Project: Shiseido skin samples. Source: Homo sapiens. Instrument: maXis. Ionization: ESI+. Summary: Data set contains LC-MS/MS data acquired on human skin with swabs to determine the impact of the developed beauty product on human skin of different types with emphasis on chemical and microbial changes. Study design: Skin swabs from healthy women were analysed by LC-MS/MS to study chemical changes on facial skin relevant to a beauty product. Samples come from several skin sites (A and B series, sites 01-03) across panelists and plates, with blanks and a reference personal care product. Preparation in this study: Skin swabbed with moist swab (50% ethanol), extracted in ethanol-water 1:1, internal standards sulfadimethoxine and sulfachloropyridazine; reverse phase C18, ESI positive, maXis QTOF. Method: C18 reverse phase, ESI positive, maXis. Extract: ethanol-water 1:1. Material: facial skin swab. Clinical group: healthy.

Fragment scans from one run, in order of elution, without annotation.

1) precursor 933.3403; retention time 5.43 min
931.651 6
930.605 9
929.599 16
637.231 20
623.225 6
621.227 18
620.503 7
620.240 25
619.369 6
619.225 100
616.279 5
470.042 6
469.042 22
451.036 17
431.267 5
371.077 8
258.207 8
249.041 6

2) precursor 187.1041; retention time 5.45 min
183.175 98
170.960 32
168.019 100
113.986 49
109.106 31

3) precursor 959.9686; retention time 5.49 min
959.969 100
842.288 10
821.032 12
791.148 14
696.926 9
692.710 12
655.040 9
621.715 9
603.178 15
601.328 21
587.261 12
582.331 10
499.760 9
462.479 15
446.033 12
407.300 9
349.145 10
344.161 12

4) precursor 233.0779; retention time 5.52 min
233.078 100
201.138 5
192.988 15
190.959 17
182.074 20
147.118 12
107.088 18
100.993 19

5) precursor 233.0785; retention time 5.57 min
233.077 100
203.136 16
149.012 14

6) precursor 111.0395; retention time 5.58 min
100.047 20
100.030 40
99.013 90
88.024 100
87.003 41
79.017 85
74.931 20

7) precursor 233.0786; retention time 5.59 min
233.077 100
229.115 18
218.073 10
216.939 19
208.916 4

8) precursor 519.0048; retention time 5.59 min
519.007 27
517.357 22
517.303 90
516.509 25
516.305 27
508.000 30
507.494 100
498.504 35
390.891 22
222.141 25
184.074 78
148.107 29
147.104 34
133.085 34
117.090 43
103.074 76
95.009 23
89.060 68

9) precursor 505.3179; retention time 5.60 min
505.315 100
503.313 40
502.852 27
502.806 34
502.310 20
419.800 24
413.211 20
325.154 22
311.220 21
297.186 35
243.116 29
179.124 23
177.109 27
147.105 56
133.087 66
117.090 67
103.074 44
87.080 24

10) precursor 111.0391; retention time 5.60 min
100.049 83
100.032 98
98.948 12
92.986 81
87.006 100
74.933 64

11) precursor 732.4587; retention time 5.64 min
732.453 100
730.444 8
729.982 10
649.407 7
617.415 7
586.751 6
402.859 8
371.212 7
330.996 6
223.098 7
195.123 7
191.148 7
175.130 7
161.118 13
159.117 7
135.076 6
133.084 10
117.106 10

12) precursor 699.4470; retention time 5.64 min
697.400 32
696.744 50
676.444 29
538.801 27
456.527 28
434.815 31
359.196 26
313.230 31
219.160 72
177.111 41
174.106 31
165.111 42
161.114 48
147.099 31
133.082 51
129.083 28
117.093 100
103.074 58

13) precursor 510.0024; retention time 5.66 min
507.990 30
507.502 100
498.996 66
498.490 32
489.483 37
385.730 29
359.219 33
348.187 34
326.653 42
309.154 28
289.178 31
287.170 30
239.118 30
236.158 28
224.116 29
191.130 33
133.087 36
102.066 36

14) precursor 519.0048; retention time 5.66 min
517.410 21
517.312 41
516.499 33
508.003 41
507.500 100
498.493 37
495.980 25
480.482 52
433.950 33
395.488 24
347.662 26
314.142 28
296.952 25
233.121 38
165.102 22
155.100 23
117.091 26
101.061 54

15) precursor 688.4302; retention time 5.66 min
688.421 100
686.443 15
685.950 23
676.971 7
463.291 7
320.270 7
266.104 9
234.042 7
223.094 7
199.126 7
199.102 7
143.106 7
134.085 10
133.085 9
131.068 6
127.079 6
117.089 7
101.058 6

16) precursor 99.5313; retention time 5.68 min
97.027 25
88.035 67
88.021 100

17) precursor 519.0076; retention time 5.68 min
517.390 72
516.507 41
508.002 45
507.494 100
502.328 18
498.695 19
498.512 19
475.035 16
325.881 15
287.168 16
277.145 16
203.117 19
184.075 58
183.965 18
179.142 17
163.118 15
95.090 16
95.012 16

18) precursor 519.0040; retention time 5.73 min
517.362 55
517.320 51
516.364 39
507.658 53
507.500 100
488.763 38
474.035 53
467.904 42
408.899 44
395.476 45
392.822 47
384.846 40
290.863 42
257.140 40
184.071 43
104.081 49
95.006 42
89.060 39

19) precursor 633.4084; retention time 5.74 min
631.411 47
631.372 38
631.026 33
566.944 28
552.128 29
550.802 34
515.191 31
463.262 29
447.890 34
365.201 48
342.354 36
296.184 31
279.181 33
201.128 32
189.139 28
117.095 54
103.074 100
89.061 60

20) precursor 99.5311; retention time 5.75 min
97.031 100
96.010 26
90.008 28
88.022 79
87.023 33
87.003 8
82.015 20

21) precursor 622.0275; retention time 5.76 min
622.028 100
619.916 13
619.373 16
618.690 8
601.336 7
536.688 7
496.010 7
410.883 7
393.968 7
347.208 8
333.207 10
322.117 8
257.140 8
192.132 7
178.115 10
133.090 9
123.039 9
85.100 7

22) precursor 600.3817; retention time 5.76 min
600.378 100
598.399 25
597.902 30
597.366 12
565.923 9
537.351 7
531.508 9
511.752 7
504.304 8
480.718 8
479.762 11
309.145 9
235.093 8
178.124 8
156.098 9
121.124 9
117.089 14
103.087 13

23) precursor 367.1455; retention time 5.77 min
367.147 100
365.240 48
349.140 6
323.208 10
314.936 5
306.208 8
305.199 21
287.189 32
285.170 4
279.181 14
261.176 19
259.159 12
243.168 15
241.148 20
225.153 7
223.137 7
187.096 6
156.949 4

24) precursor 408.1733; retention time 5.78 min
397.995 14
389.976 11
386.157 12
385.157 100
368.154 16
367.151 39
359.141 10
349.136 14
322.904 12
320.889 9
303.166 17
287.187 14
269.191 10
261.173 15
243.164 30
225.153 13
201.050 12
105.034 11

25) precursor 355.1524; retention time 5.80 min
355.154 100
353.270 11
353.236 6
353.178 4
339.282 6
339.220 5
337.233 4
335.254 5
333.215 4
331.302 3
331.225 5
327.151 4
320.207 4
299.153 5
250.992 6
190.147 5
169.907 3
143.931 6

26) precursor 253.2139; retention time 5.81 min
237.215 34
237.184 43
235.228 36
235.200 72
234.952 31
217.991 15
217.195 88
207.144 62
192.085 76
149.128 38
125.099 100
123.084 68
121.100 60

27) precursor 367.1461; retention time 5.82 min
367.145 100
365.229 9
305.206 57
289.221 12
288.187 27
287.189 53
279.184 23
275.157 11
269.181 12
263.236 9
261.172 40
259.157 14
257.145 14
241.152 21
225.153 27
223.135 20
216.132 9
116.983 10

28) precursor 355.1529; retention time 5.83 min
355.153 100
353.268 8
353.234 7
330.257 8
317.243 5
314.167 7
297.205 13
293.123 10
275.195 10
266.846 17
260.149 9
257.111 8
254.207 8
221.928 15
220.931 9
184.117 3
166.126 12
142.936 15

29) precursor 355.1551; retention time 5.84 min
355.151 100
348.170 22
338.886 22
293.171 30
273.154 30
271.244 16
241.020 23
233.063 16
231.986 23
224.118 22
185.135 16
175.077 23
170.965 15
153.058 17
147.117 16
143.885 16
143.140 22
94.075 24

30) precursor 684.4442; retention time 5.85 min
684.449 26
681.910 30
669.396 27
621.379 45
463.281 27
446.284 30
429.303 29
403.186 29
373.226 26
334.222 32
309.167 37
296.309 28
293.214 25
290.221 26
235.093 30
161.126 28
147.100 49
117.090 100

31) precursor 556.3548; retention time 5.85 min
553.328 53
520.009 72
481.777 50
468.962 59
467.766 58
417.240 100
414.856 74
410.198 49
361.246 65
347.152 76
333.199 67
295.194 47
259.070 66
191.143 70
165.111 87
165.086 70
113.134 69
97.041 56

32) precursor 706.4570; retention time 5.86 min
704.418 41
702.437 25
672.933 23
655.606 40
632.905 25
525.141 22
463.261 25
435.293 26
403.246 29
361.215 24
347.186 23
179.116 23
177.138 23
161.123 45
131.066 25
117.092 72
103.075 100
87.080 26

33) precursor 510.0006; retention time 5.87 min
507.502 100
500.995 14
498.986 15
498.489 25
480.452 18
442.844 20
401.923 14
369.179 15
337.278 22
247.088 14
246.967 14
242.140 16
241.906 18
227.140 16
205.142 22
182.125 17
175.115 15
117.091 27

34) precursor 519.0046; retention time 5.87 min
517.315 44
507.494 100
503.286 18
498.710 25
498.504 49
494.189 20
483.136 20
479.765 21
460.817 24
407.392 22
398.167 16
372.122 16
360.940 17
359.223 17
357.991 19
342.887 23
177.116 29
108.058 16

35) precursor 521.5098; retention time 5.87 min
519.327 21
508.008 39
507.503 100
498.504 68
487.241 20
458.386 18
451.490 41
439.345 18
339.958 19
317.184 21
236.082 19
233.228 19
233.173 18
226.976 21
217.157 18
150.971 21
125.094 19
109.029 19

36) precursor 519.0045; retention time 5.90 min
517.355 12
517.303 18
516.289 14
507.994 16
507.498 100
501.324 12
499.506 12
499.264 12
498.494 37
445.226 12
424.485 14
245.147 11
234.105 15
167.129 11
133.087 12
131.105 12
125.080 13
107.085 14

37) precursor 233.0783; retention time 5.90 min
233.079 100
217.024 11
206.984 12
176.094 16

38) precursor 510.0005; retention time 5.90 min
507.496 47
507.211 35
499.490 32
498.493 100
395.981 26
360.815 20
353.206 26
347.809 23
263.120 22
250.921 26
234.845 20
209.115 22
184.076 21
166.118 27
119.084 21
106.036 22
103.077 24
95.009 38

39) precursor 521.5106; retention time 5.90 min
519.335 22
519.290 15
509.994 12
507.501 100
498.498 40
473.955 11
462.238 11
371.856 12
366.149 14
333.832 13
321.939 14
311.254 11
291.164 11
229.917 12
147.103 12
140.959 12
132.094 12
117.092 12

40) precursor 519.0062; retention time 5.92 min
517.316 64
508.516 27
507.503 100
503.199 39
501.091 33
498.716 46
498.664 29
498.574 28
498.498 31
470.109 29
395.480 36
393.179 35
386.095 30
374.215 26
368.918 29
340.982 34
251.131 27
192.106 33

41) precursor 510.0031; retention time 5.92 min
508.501 30
508.321 34
508.005 29
507.501 100
498.665 22
498.579 29
498.495 37
491.828 19
489.481 20
462.091 22
377.882 24
371.227 21
295.219 21
241.895 23
241.117 21
131.063 25
107.085 20
103.076 28

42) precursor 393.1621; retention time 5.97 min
391.248 28
381.023 18
377.202 52
357.245 17
349.181 18
332.229 21
331.216 19
328.206 25
313.210 46
297.239 100
287.187 43
279.185 29
271.217 25
261.181 24
243.164 36
175.085 18
125.101 20
95.053 28

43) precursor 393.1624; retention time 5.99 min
393.162 49
391.259 43
372.888 61
368.880 42
361.178 55
346.879 46
332.223 74
332.038 47
332.011 47
331.216 86
317.021 43
297.236 100
297.165 47
288.207 43
287.185 88
259.155 86
230.146 47
203.108 44

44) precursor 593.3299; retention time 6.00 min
593.332 100
591.343 28
591.308 23
590.375 17
590.292 17
483.265 24
473.341 19
416.214 20
376.186 20
277.209 17
277.145 23
264.163 17
235.126 16
219.167 17
161.119 17
152.104 23
141.086 22
131.107 35

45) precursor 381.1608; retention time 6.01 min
381.161 86
347.181 13
338.227 14
319.217 32
308.852 11
303.243 11
301.203 100
299.245 14
294.226 11
283.194 24
273.090 12
261.173 23
243.155 10
241.181 14
229.975 12
225.149 29
112.991 10
100.121 11

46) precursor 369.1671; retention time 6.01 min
369.167 100
367.262 10
367.215 6
361.877 9
347.149 7
295.175 6
293.094 8
270.238 6
257.097 7
227.083 6
211.073 6
208.072 10
171.101 6
169.096 6
160.951 7
142.939 32
104.069 7
99.047 6

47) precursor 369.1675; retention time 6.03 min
369.170 100
367.263 4
367.143 7
359.171 5
353.208 5
351.186 6
335.123 5
334.815 7
324.850 7
305.244 3
289.043 5
263.171 7
234.115 3
195.001 2
165.056 4
157.086 7
142.941 28
125.094 3

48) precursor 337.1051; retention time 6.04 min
337.105 100
335.218 17
335.177 13
329.880 22
320.233 12
313.215 18
311.163 12
308.926 5
308.288 18
295.223 14
280.906 13
277.209 11
238.950 9
217.121 16
190.009 16
176.140 14
161.091 11
155.036 21

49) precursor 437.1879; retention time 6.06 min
437.186 100
422.227 9
421.220 10
376.239 5
375.240 25
358.254 6
357.230 14
349.231 7
341.264 22
331.218 7
305.193 5
287.188 7
279.184 11
269.178 6
261.182 12
259.156 7
241.142 8
225.150 6

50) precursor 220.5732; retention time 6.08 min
219.032 6
218.989 6
218.084 12
215.019 28
209.067 35
209.033 5
200.982 10
200.063 8
200.016 6
198.246 3
197.013 27
179.001 5
167.022 10
163.075 11
149.023 8
106.039 19
105.034 100
95.088 14

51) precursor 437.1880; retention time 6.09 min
437.188 100
421.222 9
376.240 9
375.244 34
358.242 6
357.237 8
349.226 5
341.269 14
331.217 9
305.204 4
287.188 12
269.183 4
261.176 9
244.173 6
243.162 7
241.149 6
225.153 6
223.137 7

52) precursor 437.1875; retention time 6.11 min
437.190 100
421.227 14
376.245 5
375.241 33
358.251 4
357.231 15
349.223 6
341.267 18
331.218 16
313.210 7
305.198 7
287.190 13
279.186 8
261.178 16
243.158 17
241.146 14
225.147 7
223.132 4

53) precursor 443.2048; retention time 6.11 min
443.206 100
427.105 2
425.304 2
420.460 2
364.316 5
363.310 26
363.251 2
342.047 1
334.136 2
196.132 2
195.126 5
189.112 1
177.112 2
160.953 2
142.936 2
107.073 2
101.070 1
83.074 2

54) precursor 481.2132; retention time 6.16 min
481.215 100
420.272 4
419.269 16
402.267 4
401.259 10
376.242 2
375.243 12
357.229 7
331.216 5
305.200 3
287.191 5
261.175 6
259.159 3
243.164 8
241.152 2
233.072 3
225.154 5
207.051 2

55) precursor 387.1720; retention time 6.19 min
387.170 100
385.268 15
370.161 14
369.165 99
352.176 10
351.151 27
335.202 12
321.288 11
295.085 15
290.210 10
262.102 14
192.958 11
187.146 12
172.941 13
159.096 11
154.933 15
130.050 10
122.024 10

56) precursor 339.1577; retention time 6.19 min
339.158 100
337.244 7
337.102 38
329.887 10
318.680 5
308.914 9
293.098 7
266.152 9
263.290 10
236.157 10
209.010 11
203.054 8
181.119 9
160.947 10
142.936 7
91.053 11

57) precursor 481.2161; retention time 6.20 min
481.214 100
456.243 4
419.269 12
409.174 4
401.253 8
394.264 4
375.245 6
357.224 7
332.220 4
305.200 6
303.188 4
287.193 10
283.150 6
261.169 7
259.153 4
243.161 6
225.155 9
221.074 4

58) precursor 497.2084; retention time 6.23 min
497.209 100
459.272 9
403.095 13
385.080 16
325.077 8
323.081 18
293.127 30
290.968 15
276.115 8
275.118 22
272.956 20
263.088 9
251.085 13
228.977 10
210.954 8
205.114 12
133.084 10
85.102 19

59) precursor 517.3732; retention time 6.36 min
517.368 100
515.377 13
515.332 9
507.502 20
495.252 7
483.786 7
438.835 7
436.842 12
420.345 9
334.869 7
268.919 7
245.198 8
243.062 7
209.124 8
185.069 11
177.167 8
177.108 7
107.091 8

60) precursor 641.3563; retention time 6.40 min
639.396 11
563.405 18
562.398 28
561.398 100
540.417 7
413.890 7
408.820 9
397.191 8
381.111 8
265.191 8
262.119 7
237.140 7
219.169 8
215.180 8
205.120 8
203.056 7
133.085 10
123.076 7

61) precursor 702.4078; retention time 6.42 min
673.894 8
673.589 7
655.719 8
621.389 17
607.417 7
606.426 50
605.426 100
577.382 9
553.523 7
507.856 9
506.768 7
464.269 7
407.203 14
364.697 7
311.296 7
277.093 7
251.083 8
233.068 10

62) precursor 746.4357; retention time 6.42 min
746.429 3
744.476 3
744.424 3
665.413 3
651.460 7
650.451 30
649.448 100
577.362 4
571.221 3
375.243 2
357.016 3
321.245 3
321.132 3
295.092 2
277.096 3
251.085 2
234.064 3
233.070 3

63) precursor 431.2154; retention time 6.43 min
431.216 55
429.317 100
428.389 14
415.959 12
397.243 18
380.741 12
380.241 17
379.713 12
329.206 17
325.340 12
298.276 15
295.152 12
274.149 14
239.088 14
206.170 14
109.098 13
93.069 15
89.062 15

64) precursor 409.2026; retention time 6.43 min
409.199 100
407.305 47
406.701 46
392.658 28
388.883 26
359.236 43
343.293 30
315.111 31
301.218 38
297.171 31
287.161 27
270.013 26
245.127 31
225.149 34
199.126 36
181.992 27
164.109 41
124.034 37

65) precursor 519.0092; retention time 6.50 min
517.371 100
516.382 48
507.493 90
498.498 62
495.764 38
359.144 40
341.179 38
301.177 30
289.163 36
245.140 30
237.131 32
195.140 32
193.078 31
192.884 42
175.101 30
123.126 30
109.069 39
89.059 33

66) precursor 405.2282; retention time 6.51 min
403.279 5
398.280 5
387.212 10
352.693 7
339.226 6
326.275 13
325.274 100
325.202 7
322.222 6
315.161 5
308.293 7
267.172 7
257.186 7
230.156 6
226.217 7
193.124 7
134.050 8
85.098 6

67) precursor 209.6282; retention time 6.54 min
208.109 20
198.120 39
192.839 3
192.181 47
191.183 100
185.047 23
167.023 51
153.138 21
149.008 58
135.117 44
131.002 48
125.100 21
123.116 18
121.102 23
111.121 17
109.102 14
97.995 17
95.082 7

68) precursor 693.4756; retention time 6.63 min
693.469 100
691.328 23
668.410 18
592.362 19
591.266 18
563.314 21
532.288 22
509.361 18
457.214 25
430.740 25
407.727 22
403.152 18
395.107 21
273.185 19
260.111 20
233.180 44
139.070 19
99.080 22

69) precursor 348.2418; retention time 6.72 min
348.245 86
329.266 92
329.201 68
328.833 60
312.169 56
311.262 83
311.195 87
252.042 53
245.070 46
237.218 100
223.044 69
220.211 63
219.210 60
211.140 63
174.066 80
129.126 52
124.118 48
121.100 46

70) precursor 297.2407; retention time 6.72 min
297.236 100
295.182 12
279.836 10
263.228 9
257.244 14
225.196 7
217.191 15
185.151 25
125.128 6
93.075 12

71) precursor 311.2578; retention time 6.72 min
311.254 100
309.200 9
309.125 13
308.711 2
294.208 9
292.172 8
291.145 9
275.239 11
273.102 3
271.087 9
259.113 7
237.223 7
185.129 1
151.104 11
151.029 8

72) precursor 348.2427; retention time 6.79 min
348.242 100
340.750 14
329.195 63
328.261 16
317.217 13
312.262 39
311.192 54
293.182 26
255.232 13
248.098 15
238.211 12
237.220 69
223.052 20
219.208 12
125.104 16
121.103 20
121.035 21
112.026 19

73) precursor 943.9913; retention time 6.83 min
943.995 100
941.646 6
941.587 7
940.585 8
887.584 6
830.981 7
823.948 8
724.047 7
671.332 7
631.362 7
507.233 6
506.245 6
429.263 7
427.202 13
315.208 7
303.168 6
211.064 6
175.130 8

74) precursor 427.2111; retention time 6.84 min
427.212 100
425.279 3
393.248 5
388.261 4
384.708 5
370.244 4
355.142 5
355.055 4
325.336 2
312.884 6
311.223 2
273.254 2
247.164 3
241.156 3
187.143 3
175.066 2
157.034 3
153.087 5
